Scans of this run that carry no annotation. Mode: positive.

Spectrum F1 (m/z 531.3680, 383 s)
474.316 100
276.268 36
475.317 33
418.252 13
362.187 10
476.322 7
419.251 7
121.102 4
491.306 4
259.243 3

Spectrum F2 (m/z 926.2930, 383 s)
355.070 100
356.070 54
341.020 50
281.051 49
429.100 38
223.065 30
207.032 29
357.072 29
430.098 24
282.052 24
429.083 23
267.010 17
924.687 16
325.004 15
342.021 12
266.995 11
924.719 11
646.469 11
342.003 9
268.977 9
445.119 8
629.449 7
360.032 7
431.095 7
343.015 7
503.339 7
879.503 7
617.291 6

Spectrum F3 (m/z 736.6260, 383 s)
474.380 100
475.382 46
498.371 35
481.375 25
184.072 20
456.370 20
498.399 17
721.547 17
639.573 13
580.428 11
604.499 11
718.578 10
500.400 10
696.505 10
161.088 9
295.061 8
654.117 8
296.178 8
697.387 7
256.210 7
86.098 7
355.082 7
424.375 7
692.568 7
597.363 7
135.120 6
384.181 6
445.245 6

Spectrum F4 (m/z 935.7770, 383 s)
655.492 100
639.492 83
656.503 52
640.492 37
934.232 33
906.547 32
638.479 27
339.186 26
534.971 26
281.124 26
608.374 25
609.414 21
637.476 20
194.027 20
624.502 20
386.211 19
275.207 18
385.275 18
593.367 18

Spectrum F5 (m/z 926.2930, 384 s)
355.073 100
281.051 94
356.078 65
341.015 56
429.096 50
207.036 37
343.015 33
282.049 30
267.000 30
924.692 25
223.062 24
429.074 22
342.015 20
575.518 17
357.069 15
430.101 14
169.090 14
430.066 14
371.098 13
415.036 13
225.041 12
353.231 12
219.209 11
533.417 10
413.213 10
629.535 10
224.073 10
268.999 9

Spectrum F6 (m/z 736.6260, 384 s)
474.381 100
721.543 42
475.382 34
498.377 32
456.370 27
480.366 27
184.076 22
236.143 16
499.024 12
676.399 11
184.065 10
720.520 10
597.481 10
499.006 10
185.082 10
282.184 9
472.374 9
348.971 9
499.391 9
721.587 8
695.523 8
598.507 8
421.293 8
199.109 7
365.288 7
656.558 7
694.489 6
282.049 6

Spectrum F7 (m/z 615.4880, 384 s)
577.424 100
575.409 83
89.061 66
524.462 48
245.226 36
133.089 33
95.084 32
177.113 31
415.255 31
557.467 26
173.128 26
131.088 24
237.080 24
345.277 23
598.508 22
489.050 22
107.058 22
597.467 21
597.513 20
477.092 19
494.404 19
503.372 18
543.458 17
190.123 16
331.221 16
577.476 16
143.088 16
281.253 16

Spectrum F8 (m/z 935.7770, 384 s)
655.490 100
639.499 86
638.488 73
637.476 44
653.476 40
328.149 25
579.458 24
652.475 24
337.236 23
599.455 23
640.489 23
864.602 22
639.475 22
427.178 22
668.944 22
854.697 21
321.241 20
654.466 20
677.549 19
656.456 18
238.162 18
934.175 17
917.688 17
640.447 17
319.227 16
576.517 16
722.452 16
600.508 16

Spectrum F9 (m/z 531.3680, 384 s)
474.314 100
276.269 39
475.320 35
418.258 24
491.326 7
476.316 6
419.250 5
277.267 5
411.794 5
521.878 5
417.291 4
473.154 3
517.164 3
300.151 3

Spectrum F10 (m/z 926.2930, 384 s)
355.069 100
429.093 36
356.072 27
223.068 27
281.051 27
341.014 21
282.047 19
267.006 19
357.066 17
207.038 16
342.021 14
358.074 11
431.086 10
324.999 8
283.053 8
266.994 8
588.453 8
631.469 8
245.157 7
598.489 7
644.405 7
237.087 7
281.184 6
173.096 6
343.024 5
225.042 5
924.685 5
209.018 5

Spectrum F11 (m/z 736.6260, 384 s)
474.377 100
498.385 24
456.367 24
721.538 17
472.320 10
377.310 10
481.331 9
517.410 9
721.568 8
378.337 8
483.366 8
184.077 8
475.383 7
476.396 7
480.378 7
666.341 7
173.077 7
378.313 6
629.452 6
441.335 6
651.355 6
393.315 6
496.971 6
236.158 5
497.035 5
597.503 5
678.348 5
165.085 5

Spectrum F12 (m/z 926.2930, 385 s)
355.069 100
281.050 57
341.014 51
356.073 42
266.999 31
429.098 26
207.031 25
924.709 24
430.083 19
223.069 18
342.012 15
371.104 14
431.101 12
924.683 12
648.476 11
268.003 11
224.060 11
357.064 10
221.090 10
577.502 10
311.209 10
647.472 10
629.480 9
343.009 9
235.000 9
430.105 8
669.453 8
344.008 8

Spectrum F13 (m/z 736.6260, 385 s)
184.073 100
474.376 81
475.378 48
456.374 38
650.367 25
498.372 23
378.324 18
597.488 17
721.576 16
153.051 15
457.366 14
499.367 14
216.152 13
93.074 12
497.366 12
476.384 12
549.007 12
265.171 11
722.474 11
281.186 11
377.331 11
727.429 10
651.371 10
696.427 10
710.135 10
310.231 10
310.282 10
388.295 9

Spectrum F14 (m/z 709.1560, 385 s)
709.149 100
377.328 2
262.251 2
707.494 1
707.627 1
379.327 1
263.257 1
378.324 1

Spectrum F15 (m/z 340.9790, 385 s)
301.076 100
302.077 23
283.051 15
324.011 8
303.076 8
300.122 8
283.030 6
243.216 5
299.312 5
281.051 5
339.293 4
184.127 4
295.068 4
268.963 4
256.907 4
259.749 4
189.107 4
217.125 4
262.072 3
152.085 3
223.106 3
266.252 3
85.025 3
267.209 3

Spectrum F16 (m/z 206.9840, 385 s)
124.963 100
115.964 70
193.101 60
97.957 59
194.109 54
126.960 45
195.116 39
180.090 39
192.086 35
181.108 34
165.108 31
165.064 29
189.123 28
192.104 27
189.112 24
179.082 24
166.086 24
124.086 22
155.087 21
178.074 21
167.089 20
148.077 18
169.107 18
165.120 16
125.086 15
181.094 15
167.067 14
190.037 14

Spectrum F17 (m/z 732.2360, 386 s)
184.075 100
355.069 37
281.052 17
356.070 12
650.360 11
207.031 11
429.082 8
415.052 7
341.014 7
89.064 6
185.072 6
714.705 6
584.271 4
204.150 4
357.063 4
645.510 4
86.097 4
420.383 4
373.305 4
401.982 3
281.038 3
475.022 3
715.566 3
209.030 3
404.985 3
573.369 3

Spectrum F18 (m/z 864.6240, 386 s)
443.220 100
862.681 98
862.718 87
581.440 86
681.454 79
280.094 65
629.281 64
174.098 62
724.462 51
540.379 50
512.242 49
377.311 45
587.470 44
584.480 44
745.292 42
819.848 42
197.137 39
582.438 39
788.222 39
342.099 37
824.582 37
171.114 36
583.437 35
637.091 35
660.513 33
594.370 32
673.628 32
255.179 31

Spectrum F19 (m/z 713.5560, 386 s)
713.549 100
433.309 41
434.311 11
575.519 7
336.177 7
73.031 4
596.932 4
378.325 4
375.245 3
564.709 3
412.293 3
401.004 3
609.979 3
211.152 3
319.156 3
634.612 3
217.111 2
282.097 2
89.077 2
600.452 2
336.162 2
276.264 2
695.549 2
434.372 2
553.375 2
611.461 2
259.240 2
321.257 2

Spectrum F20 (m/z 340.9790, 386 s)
301.077 100
302.069 12
302.084 9
231.228 8
310.105 7
268.970 5
298.071 5
255.174 5
234.135 4
81.065 4
283.238 4
291.093 4
218.889 4
174.114 4
302.163 4
303.142 4
326.977 4
324.291 3
55.054 3
215.873 3
282.047 3
302.141 3

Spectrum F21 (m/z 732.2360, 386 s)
184.074 100
650.372 17
86.094 8
536.430 8
558.311 6
257.137 6
411.378 5
86.103 5
730.531 5
355.068 5
683.589 4
638.493 4
702.453 4
185.081 4
692.660 4
299.061 4
167.069 4
172.127 3
189.082 3
267.011 3
335.253 3
474.374 3
715.564 3
357.182 3
654.494 3
357.083 3
257.057 3
185.091 3

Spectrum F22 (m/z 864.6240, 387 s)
279.088 100
279.103 60
862.693 53
255.178 41
173.101 39
781.395 38
280.097 37
488.207 34
862.812 34
350.271 33
530.366 33
201.038 33
302.159 32
848.695 31
340.353 27
848.617 27
479.287 26
487.279 25
650.504 24
820.577 24
274.108 24
487.258 22
608.403 22
848.564 22
801.610 21
175.109 21
641.479 21
583.471 21

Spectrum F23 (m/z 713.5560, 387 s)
713.547 100
433.306 55
434.313 28
89.061 9
695.571 6
251.182 6
533.343 5
377.314 5
695.535 5
355.069 4
402.999 4
431.151 4
694.339 3
433.333 3
201.155 3
284.272 3
277.262 3
575.501 3
267.133 3
332.134 3
148.073 3
705.588 3
297.229 2
307.175 2
574.481 2
444.335 2
291.047 2
711.509 2

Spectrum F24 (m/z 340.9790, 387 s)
301.076 100
250.067 12
302.086 12
325.308 8
324.285 7
327.965 7
282.995 6
155.109 5
217.099 5
217.882 5
323.266 4
299.060 4
283.043 4
200.079 4
210.005 4
145.107 4
209.196 4
268.032 4
283.110 4
160.116 3

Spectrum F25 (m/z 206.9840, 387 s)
126.959 100
194.115 61
124.970 61
98.961 56
179.088 56
124.961 56
124.088 54
100.957 52
181.101 41
166.103 37
170.098 33
148.089 31
167.079 29
178.127 25
126.968 23
115.959 20
169.095 20
149.089 19
165.093 18
195.115 18
193.104 18
119.962 18
205.072 18
133.021 18
160.125 17
163.068 17
191.033 16
74.941 15

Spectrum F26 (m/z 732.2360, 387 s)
184.074 100
650.372 22
86.096 10
690.507 10
355.067 8
650.409 8
124.992 8
670.382 7
651.365 7
327.969 6
716.559 6
338.315 5
258.094 5
265.084 5
400.224 5
598.419 5
335.201 5
337.270 5
237.081 4
340.297 4
713.523 4
659.664 4
296.133 4
659.570 4
355.166 4
690.656 4
93.074 4
341.021 4

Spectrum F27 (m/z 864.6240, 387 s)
862.703 100
862.670 56
706.550 48
848.693 47
624.446 43
396.341 41
433.247 41
608.989 40
279.087 39
89.065 33
504.342 32
315.116 32
224.065 29
175.142 27
216.886 26
296.121 26
488.272 24
485.309 23
624.492 23
603.510 22
717.455 22
569.449 22
549.410 20
305.262 20
601.201 20
265.095 20
135.084 19
519.101 19

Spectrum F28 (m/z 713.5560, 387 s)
713.552 100
433.312 77
434.318 16
433.284 12
343.036 7
456.355 7
608.987 6
123.117 6
336.181 6
586.401 6
279.165 5
339.228 5
89.057 4
215.106 4
73.048 4
695.535 4
401.996 4
317.130 4
609.009 4
128.072 3
262.138 3
697.058 3
333.152 3
681.488 3
434.287 3
228.039 3
251.179 3
431.336 3

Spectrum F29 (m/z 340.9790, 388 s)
301.081 100
321.108 17
294.271 14
339.287 13
302.083 13
199.865 12
175.105 11
208.116 10
266.064 10
168.889 8
234.870 7
283.059 6
241.114 6
299.054 6
215.873 5
308.191 5
302.105 5
283.046 5
302.064 4
215.859 3
164.148 3
233.871 3
299.174 3
326.966 3

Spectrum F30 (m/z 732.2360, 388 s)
184.074 100
650.370 22
651.370 12
133.084 10
474.989 10
200.001 9
690.693 8
86.098 8
563.445 7
124.999 7
691.488 6
696.564 6
730.496 6
455.352 6
495.321 5
715.527 5
462.936 5
529.395 5
167.033 5
561.302 5
293.235 5
269.073 5
341.018 5
341.113 5
71.083 4
237.083 4
333.229 4
606.899 4

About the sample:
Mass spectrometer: Xevo TQ MS
Sample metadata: run type: blank
Data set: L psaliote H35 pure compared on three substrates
